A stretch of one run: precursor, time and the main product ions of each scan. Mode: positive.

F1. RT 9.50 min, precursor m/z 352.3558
strong (>30%): 352.354 325.218 323.146 322.378 269.299 243.084 209.077 152.145 135.052 100.078

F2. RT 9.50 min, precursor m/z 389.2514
strong (>30%): 389.250
medium (5-30%): 387.247 291.199 289.158 204.985 191.064 191.023 148.048 137.102 105.069

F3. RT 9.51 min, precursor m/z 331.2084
strong (>30%): 331.207
medium (5-30%): 273.154 266.192 255.108 233.095 174.076 165.127 161.058 157.057 78.078

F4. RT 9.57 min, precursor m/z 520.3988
strong (>30%): 520.397 517.466 250.143
medium (5-30%): 518.465 518.388 517.417 362.258 296.155 233.142 191.107

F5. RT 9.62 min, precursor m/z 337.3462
strong (>30%): 268.293 259.177 224.121 223.130 195.174 135.080 114.096 109.103 102.089 99.083

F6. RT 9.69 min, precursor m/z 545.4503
strong (>30%): 545.444 543.430 528.462 527.441 487.293 457.444 123.041
medium (5-30%): 542.432 458.433 121.104

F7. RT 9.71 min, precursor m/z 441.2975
strong (>30%): 441.295 439.513 438.502
medium (5-30%): 303.117 295.138 237.166 213.114 195.105 181.123 139.074

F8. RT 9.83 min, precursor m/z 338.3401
strong (>30%): 338.340
medium (5-30%): 320.327 319.167 267.301 183.105 175.104 125.096 115.079 114.088 110.102

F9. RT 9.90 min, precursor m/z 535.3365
strong (>30%): 533.451 533.387 533.326 532.558 520.582 512.685 494.566 473.364 311.132 256.304

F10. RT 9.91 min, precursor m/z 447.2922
strong (>30%): 447.291
medium (5-30%): 445.365 445.327 445.274 430.324 367.025 359.252 259.162 226.248 199.148

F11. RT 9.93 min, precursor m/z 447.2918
strong (>30%): 447.293 445.356
medium (5-30%): 445.327 445.271 431.271 335.222 333.163 247.167 235.120 207.108

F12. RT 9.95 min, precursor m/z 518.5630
strong (>30%): 518.566
medium (5-30%): 516.546 516.444 515.445 515.361 447.305 430.370 407.244 319.217 270.314

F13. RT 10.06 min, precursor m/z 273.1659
strong (>30%): 273.168 258.063 215.065 198.133 186.128 181.083 176.217 146.110 123.112 105.063

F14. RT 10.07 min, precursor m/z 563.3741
strong (>30%): 563.373 226.952
medium (5-30%): 561.425 561.352 560.403 475.404 251.121 207.145 177.056 158.963

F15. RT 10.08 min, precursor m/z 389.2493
strong (>30%): 389.249
medium (5-30%): 387.233 343.175 251.124 221.116
weak (<5%): 367.258 330.154 319.174 305.126 181.085

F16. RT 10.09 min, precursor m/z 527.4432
strong (>30%): 527.441 525.844
medium (5-30%): 525.287 473.281 322.968 319.177 255.289 239.766 190.979 173.022

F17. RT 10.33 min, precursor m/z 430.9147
strong (>30%): 429.303 226.950 158.962
medium (5-30%): 429.258 401.210 252.264 243.143 227.966 175.049 150.065

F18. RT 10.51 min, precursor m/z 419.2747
strong (>30%): 419.272 417.286 417.256
medium (5-30%): 417.340 361.236 359.244 294.151 292.137 247.166 125.101

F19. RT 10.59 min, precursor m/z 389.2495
strong (>30%): 389.249
medium (5-30%): 387.239 387.189 362.164 331.231 305.210 261.177 181.163 180.032 167.038

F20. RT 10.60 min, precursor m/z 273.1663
strong (>30%): 256.177 245.161 217.168 198.110 185.120 173.997 167.076 157.087 123.114 93.068

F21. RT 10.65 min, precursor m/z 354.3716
strong (>30%): 354.370 336.362 284.296
medium (5-30%): 285.298 256.257 159.041 131.962 116.109 109.099 98.096

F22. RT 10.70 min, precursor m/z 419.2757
strong (>30%): 419.272
medium (5-30%): 417.373 417.343 417.239 417.190 359.250 321.207 263.161 249.100 166.092

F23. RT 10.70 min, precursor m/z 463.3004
strong (>30%): 463.300 461.352
medium (5-30%): 461.417 461.274 443.349 401.312 399.269 389.248 237.108 235.139

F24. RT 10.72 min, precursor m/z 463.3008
strong (>30%): 463.302 461.290
medium (5-30%): 461.346 461.259 460.315 440.390 387.299 336.144 235.138 181.084

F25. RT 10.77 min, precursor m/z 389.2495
strong (>30%): 389.250
medium (5-30%): 387.235
weak (<5%): 387.188 353.172 327.176 259.154 223.850 219.999 133.084 123.129

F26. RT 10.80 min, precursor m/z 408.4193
strong (>30%): 408.416 158.158 156.136
medium (5-30%): 252.150 235.135 214.210 173.129 163.076 137.060 128.144

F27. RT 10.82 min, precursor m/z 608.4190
strong (>30%): 608.421
medium (5-30%): 606.379 605.383 496.381 493.543 492.538 410.242 377.264 340.992 127.042

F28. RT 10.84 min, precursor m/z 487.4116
strong (>30%): 487.405 485.395 444.307
medium (5-30%): 429.254 333.270 249.188 167.032 153.052 144.087 119.086

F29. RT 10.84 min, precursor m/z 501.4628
strong (>30%): 501.462 158.962
medium (5-30%): 499.364 487.767 447.278 415.434 363.248 267.157 201.124 99.056

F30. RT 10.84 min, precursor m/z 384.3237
strong (>30%): 384.323
medium (5-30%): 356.328 329.152 321.128 279.063 255.123 241.142 225.150 215.126 115.091

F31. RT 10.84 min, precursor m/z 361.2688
strong (>30%): 361.272 359.257 359.213 328.174 313.196 303.193 292.194 239.128 213.102 153.049

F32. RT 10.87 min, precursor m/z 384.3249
strong (>30%): 384.325
medium (5-30%): 287.124 183.067 135.077 133.100 133.015 121.101 119.088 97.063 95.083

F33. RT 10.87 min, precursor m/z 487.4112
strong (>30%): 485.391 485.358 432.353 431.363 331.254 321.174 304.668 249.150 221.084 165.055

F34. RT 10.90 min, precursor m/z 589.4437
strong (>30%): 589.443 587.499 587.449 586.557
medium (5-30%): 587.411 587.366 455.256 283.188 265.177 261.148

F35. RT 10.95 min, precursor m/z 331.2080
strong (>30%): 331.207
medium (5-30%): 329.191 329.164 328.377 314.166 275.164 273.128 263.123 232.136 161.131

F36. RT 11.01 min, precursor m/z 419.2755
strong (>30%): 419.275 417.248
medium (5-30%): 417.379 417.351 400.246 371.244 277.218 207.139 205.093 149.019

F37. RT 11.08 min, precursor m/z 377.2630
strong (>30%): 375.392 375.249 375.238 331.175 321.132 319.231 319.181 319.156 123.044 111.117

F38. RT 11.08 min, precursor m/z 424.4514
strong (>30%): 424.451 422.433 172.171
medium (5-30%): 338.388 279.150 277.142 265.219 251.093 223.913 95.088

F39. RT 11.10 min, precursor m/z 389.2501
strong (>30%): 389.251
medium (5-30%): 387.228 331.169 319.177 279.184 263.172 235.131 184.974 179.112 91.055

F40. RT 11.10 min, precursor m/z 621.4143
strong (>30%): 621.418 619.409
medium (5-30%): 619.488 565.455 520.581 519.332 392.319 216.924 214.068 195.105

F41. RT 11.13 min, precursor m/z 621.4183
strong (>30%): 621.420 226.949
medium (5-30%): 619.479 619.403 619.363 483.290 284.303 268.302 193.098 158.964

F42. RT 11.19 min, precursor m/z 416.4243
strong (>30%): 416.424
medium (5-30%): 401.224 363.086 359.216 291.182 165.094 156.076 150.158 147.079 95.089

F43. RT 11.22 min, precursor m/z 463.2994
strong (>30%): 463.298
medium (5-30%): 461.365 461.327 461.279 407.290 403.249 319.227 305.235 235.135 193.083

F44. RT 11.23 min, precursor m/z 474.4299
strong (>30%): 474.431 172.114 116.051
medium (5-30%): 472.389 406.165 376.292 352.320 277.106 233.122 135.002

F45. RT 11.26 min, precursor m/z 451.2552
strong (>30%): 451.256 449.263
medium (5-30%): 448.294 378.248 315.189 305.217 190.980 181.084 178.987 176.075

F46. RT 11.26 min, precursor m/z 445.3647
strong (>30%): 445.364 443.311 389.238 387.279 387.207 358.243 226.958 161.088
medium (5-30%): 443.333 135.031

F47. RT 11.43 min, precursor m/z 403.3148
strong (>30%): 403.310 401.298 401.193 384.475 331.204 317.122 313.190 229.105 191.101 149.029

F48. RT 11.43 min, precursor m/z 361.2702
strong (>30%): 361.269 359.258 299.160 295.115 261.181 226.945 215.129 188.978 178.988 158.962

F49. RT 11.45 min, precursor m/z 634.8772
strong (>30%): 226.950
medium (5-30%): 632.517 631.491 631.478 430.907 390.312 371.179 362.924 158.963 123.041

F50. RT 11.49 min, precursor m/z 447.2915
strong (>30%): 447.293
medium (5-30%): 445.371 445.334 445.273 445.243 311.199 193.082 172.073 152.848 123.042

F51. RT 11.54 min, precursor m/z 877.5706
strong (>30%): 217.103 215.124
medium (5-30%): 216.125 215.084 214.251 213.108
weak (<5%): 386.150 345.240 214.111 213.141

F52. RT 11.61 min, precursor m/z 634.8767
strong (>30%): 226.950
medium (5-30%): 632.555 632.509 631.552 631.483 363.291 362.926 227.966 199.104 158.964

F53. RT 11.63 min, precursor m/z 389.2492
strong (>30%): 389.250
medium (5-30%): 387.240 371.163 331.175 323.158 317.048 315.204 275.092 254.165 167.066

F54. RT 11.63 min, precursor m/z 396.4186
strong (>30%): 396.419 284.291 191.029 130.121 109.106
medium (5-30%): 309.163 289.138 228.030 193.083 158.964

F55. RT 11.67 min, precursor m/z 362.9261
strong (>30%): 361.271 361.230 158.963
medium (5-30%): 345.211 307.217 305.212 296.111 247.168 226.949 121.102

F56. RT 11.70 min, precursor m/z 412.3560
strong (>30%): 412.355
medium (5-30%): 410.442 410.307 197.081 158.153
weak (<5%): 245.218 223.137 183.175 163.141 123.112

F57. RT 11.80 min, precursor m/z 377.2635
strong (>30%): 375.233
medium (5-30%): 375.168 359.252 358.225 308.152 303.167 219.097 179.144 173.019 125.018

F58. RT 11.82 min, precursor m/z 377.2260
strong (>30%): 377.228 375.240 359.270 323.140 303.183 237.107 233.122 173.017 172.975 121.069

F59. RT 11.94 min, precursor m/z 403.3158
strong (>30%): 403.316 401.254 345.236 331.204 207.103 200.933 75.983
medium (5-30%): 365.042 333.195 273.167

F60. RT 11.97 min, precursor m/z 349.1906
strong (>30%): 349.188 347.252 347.199 292.116 291.166 237.110 225.100 221.113 163.072 139.830

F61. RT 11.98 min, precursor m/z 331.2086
strong (>30%): 331.207
medium (5-30%): 276.156 273.167 225.124 202.122 193.095 177.130 141.107 123.120 113.061

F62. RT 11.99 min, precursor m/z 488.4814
strong (>30%): 486.505 334.346 297.293 296.294 294.314 280.299 149.132 147.117 135.116 107.082

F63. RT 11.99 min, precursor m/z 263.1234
strong (>30%): 261.112 239.852 198.130 185.114 180.984 151.079 124.116 122.054 98.066
medium (5-30%): 152.069

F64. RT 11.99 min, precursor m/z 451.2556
strong (>30%): 451.255 449.280
medium (5-30%): 448.333 448.297 419.309 387.320 361.270 254.282 205.084 123.040

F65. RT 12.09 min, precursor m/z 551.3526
strong (>30%): 551.349 549.361 282.313 254.277
medium (5-30%): 549.442 548.612 535.558 534.556 464.516 226.254

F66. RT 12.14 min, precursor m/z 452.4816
strong (>30%): 452.481
medium (5-30%): 228.229 226.253
weak (<5%): 449.291 284.293 257.264 256.262 254.288 251.118 214.253

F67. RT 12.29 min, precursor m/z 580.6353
strong (>30%): 577.367 492.549 283.317 282.314 255.284 254.285
medium (5-30%): 577.447 577.408 226.948 135.001

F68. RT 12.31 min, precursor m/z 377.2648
strong (>30%): 377.261 375.245 235.126 123.041
medium (5-30%): 359.234 320.183 319.182 317.118 177.881 107.047

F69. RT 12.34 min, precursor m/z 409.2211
strong (>30%): 407.389 407.233 349.158 291.158 251.082 193.081 181.088 165.086 163.082 158.963

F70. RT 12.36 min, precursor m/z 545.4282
strong (>30%): 543.481 543.442 543.329 543.268 487.374 486.371 485.388 293.202 235.127 207.099

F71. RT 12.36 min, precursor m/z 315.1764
strong (>30%): 313.203 298.177 296.229 260.155 259.128 244.168 216.137 179.143 150.128 109.062

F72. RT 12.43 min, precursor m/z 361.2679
strong (>30%): 361.271 359.234 301.155 272.154 226.951 197.109 190.977 179.136 158.963 121.099

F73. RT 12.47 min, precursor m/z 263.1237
strong (>30%): 261.135 229.847 219.855 183.828 161.102 149.094 148.944 147.103 78.970
medium (5-30%): 151.147

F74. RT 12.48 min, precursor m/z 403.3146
strong (>30%): 403.313 401.296 401.260 347.144 333.203 319.113 313.201 261.151 187.124 125.027

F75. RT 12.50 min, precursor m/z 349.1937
strong (>30%): 349.189 347.246 347.206 301.201 293.162 291.155 225.079 164.070 139.029 103.987

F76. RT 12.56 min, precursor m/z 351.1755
strong (>30%): 349.178 286.996 249.163 235.101 214.983 192.119 192.075 163.072 123.039 110.085

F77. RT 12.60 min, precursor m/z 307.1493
strong (>30%): 305.155 295.192 273.108 265.135 210.123 195.094 182.091 149.096 122.054 109.097

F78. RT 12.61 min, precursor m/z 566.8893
strong (>30%): 226.950 158.962
medium (5-30%): 565.388 565.338 564.381 563.384 294.946 293.148 282.319 268.301

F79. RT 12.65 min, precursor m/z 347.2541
strong (>30%): 345.171 287.153 277.106 242.161 221.117 216.966 158.958 136.049 133.103 121.064

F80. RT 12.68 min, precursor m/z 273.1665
strong (>30%): 202.995 202.165 175.028 169.105 157.067 151.850 134.999 101.069

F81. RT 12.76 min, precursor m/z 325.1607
strong (>30%): 257.143 227.084 209.080 193.081 187.230 186.218 164.108 164.082 123.968 121.088

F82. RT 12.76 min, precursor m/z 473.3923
strong (>30%): 473.388 471.325 471.311 417.297 361.239 335.218 223.090 193.088 172.112 116.066

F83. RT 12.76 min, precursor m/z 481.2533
strong (>30%): 481.254 479.279 449.240 413.259 345.159 267.155 123.041
medium (5-30%): 279.143 217.127 209.077

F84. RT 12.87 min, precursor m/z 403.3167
strong (>30%): 403.320 401.297 401.253 401.238 401.191 343.224 331.209 235.086 207.904 123.042

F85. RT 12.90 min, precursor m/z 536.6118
strong (>30%): 536.611
medium (5-30%): 534.588 533.340 505.313 335.213 282.309 270.316 264.164 254.284 140.887

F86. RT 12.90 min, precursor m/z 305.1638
strong (>30%): 303.180 303.152 263.114 257.121 249.148 246.219 189.125 180.987 171.101 149.126

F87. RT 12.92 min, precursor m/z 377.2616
strong (>30%): 375.289 375.243 358.245 319.142 317.178 289.250 235.099 175.031 165.819 83.891

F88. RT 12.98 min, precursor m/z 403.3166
strong (>30%): 401.299 401.211 335.217 317.212 313.189 269.071 221.114 191.073 123.085 113.087

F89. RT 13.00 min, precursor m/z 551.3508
strong (>30%): 551.355 549.489 549.361 548.362 464.517 254.283 223.098
medium (5-30%): 481.269 480.289 165.936

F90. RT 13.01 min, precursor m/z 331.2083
strong (>30%): 331.208
medium (5-30%): 329.138 313.179 271.145 242.222 201.116 171.022 148.126 129.989 103.017

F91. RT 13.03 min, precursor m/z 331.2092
strong (>30%): 331.206
medium (5-30%): 329.207 329.179 273.161 240.275 160.059 129.987 127.074 101.058 91.076

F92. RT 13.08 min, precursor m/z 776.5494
strong (>30%): 776.555 774.600 773.637 773.590 772.661 522.598 432.925 369.057 362.934 226.951

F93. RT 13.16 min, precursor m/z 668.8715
strong (>30%): 430.913 226.950
medium (5-30%): 667.335 645.695 566.882 541.160 498.898 362.925 294.941 158.962

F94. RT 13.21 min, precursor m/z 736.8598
strong (>30%): 702.859 566.889 430.914 396.869 362.922 226.952 193.100 158.961
medium (5-30%): 570.878 498.898

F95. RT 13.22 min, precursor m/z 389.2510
strong (>30%): 389.249
medium (5-30%): 357.006 349.171 332.229 319.220 267.887 239.055 151.071 123.123 109.066

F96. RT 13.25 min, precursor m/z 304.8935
strong (>30%): 296.686 270.244 248.909 243.015 240.198 231.866 171.028 169.084 123.041 111.045

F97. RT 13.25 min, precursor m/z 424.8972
strong (>30%): 423.229 288.917 220.932 155.012
medium (5-30%): 422.143 401.019 335.229 305.909 208.924 147.949

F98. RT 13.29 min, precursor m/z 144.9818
strong (>30%): 133.955 123.965 121.970 105.954 103.953 101.872
medium (5-30%): 131.961

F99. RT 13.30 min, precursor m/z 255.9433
strong (>30%): 208.855 158.925 140.917
medium (5-30%): 212.870 207.999 194.952 192.913 176.933 148.907 84.956

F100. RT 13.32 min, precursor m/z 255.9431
strong (>30%): 185.114 175.107 170.947 168.957 158.926 156.892 140.915 139.114 116.980 97.991

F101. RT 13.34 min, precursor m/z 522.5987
strong (>30%): 522.599
medium (5-30%): 433.483 406.923 404.482 400.943 300.917 251.124 214.913 198.032 109.097

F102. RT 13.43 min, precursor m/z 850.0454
strong (>30%): 808.000 691.232 683.941 656.663 159.101
medium (5-30%): 669.780 658.731 475.004 136.055 123.941

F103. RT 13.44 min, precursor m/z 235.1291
strong (>30%): 201.923 198.930 176.942 168.923 165.890 141.036 138.989 134.927 113.960 98.976

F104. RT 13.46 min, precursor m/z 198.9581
strong (>30%): 177.984 174.977 158.970 149.909 142.087 138.962 131.932 129.044 120.951 106.987

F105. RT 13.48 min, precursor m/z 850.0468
strong (>30%): 807.999 806.366 708.502 697.925 686.192 596.733 389.261 339.759 135.051
medium (5-30%): 809.003

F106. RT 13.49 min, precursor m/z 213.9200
strong (>30%): 197.218 196.986 183.906 157.097 154.974 143.991 136.937 133.930 112.990 84.958

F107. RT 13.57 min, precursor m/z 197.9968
strong (>30%): 176.978 174.975 158.978 151.003 140.953 138.964 138.948 135.962 132.958 120.952

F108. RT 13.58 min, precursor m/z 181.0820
strong (>30%): 178.914 138.954 134.940 114.955 107.942 105.950 104.065 100.894 98.976 97.967

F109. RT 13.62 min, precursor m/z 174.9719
strong (>30%): 156.958 150.971 138.952
medium (5-30%): 174.972 159.094 157.962 141.961 140.962 128.952 74.066

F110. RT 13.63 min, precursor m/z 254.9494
strong (>30%): 234.936 231.929 216.928 213.924 200.942 195.909 195.091 185.924 183.913 149.111

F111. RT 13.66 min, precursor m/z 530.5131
strong (>30%): 507.511 499.513 473.319 455.015 433.500 430.947 421.203 416.490 405.455 401.832

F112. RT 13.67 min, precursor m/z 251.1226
strong (>30%): 234.952 216.929 203.935 201.913 194.913 185.924 167.908 133.066 82.058 60.060

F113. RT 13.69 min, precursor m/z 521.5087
strong (>30%): 507.498 498.995 498.548 498.502 480.471 451.482 442.495 424.471 413.255 395.486

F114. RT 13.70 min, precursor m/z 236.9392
strong (>30%): 199.955 199.936 191.938 172.130 168.915 152.953 150.959 136.921 113.963 98.978

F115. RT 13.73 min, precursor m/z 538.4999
strong (>30%): 535.925 498.490 451.484 424.977 424.472 395.483 387.476 352.948 339.983 251.178

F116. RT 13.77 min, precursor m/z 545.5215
strong (>30%): 526.999 508.511 507.998 507.492 499.477 498.487 452.470 442.501 369.220 96.883

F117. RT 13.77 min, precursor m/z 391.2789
strong (>30%): 294.902 294.864 286.931 263.846 219.129 160.898 149.022
medium (5-30%): 344.190 258.936 176.870

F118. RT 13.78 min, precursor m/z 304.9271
strong (>30%): 265.083 263.901 261.918 259.943 242.944 195.091 185.049 167.104 152.044 132.985

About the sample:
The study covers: Acropora, Porites
MS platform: maXis
Extract: 70% methanol
Material: coral or algae tissue disc
Transect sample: C
Setting: Millennium island
Method: maXis qTOF positive mode
Project: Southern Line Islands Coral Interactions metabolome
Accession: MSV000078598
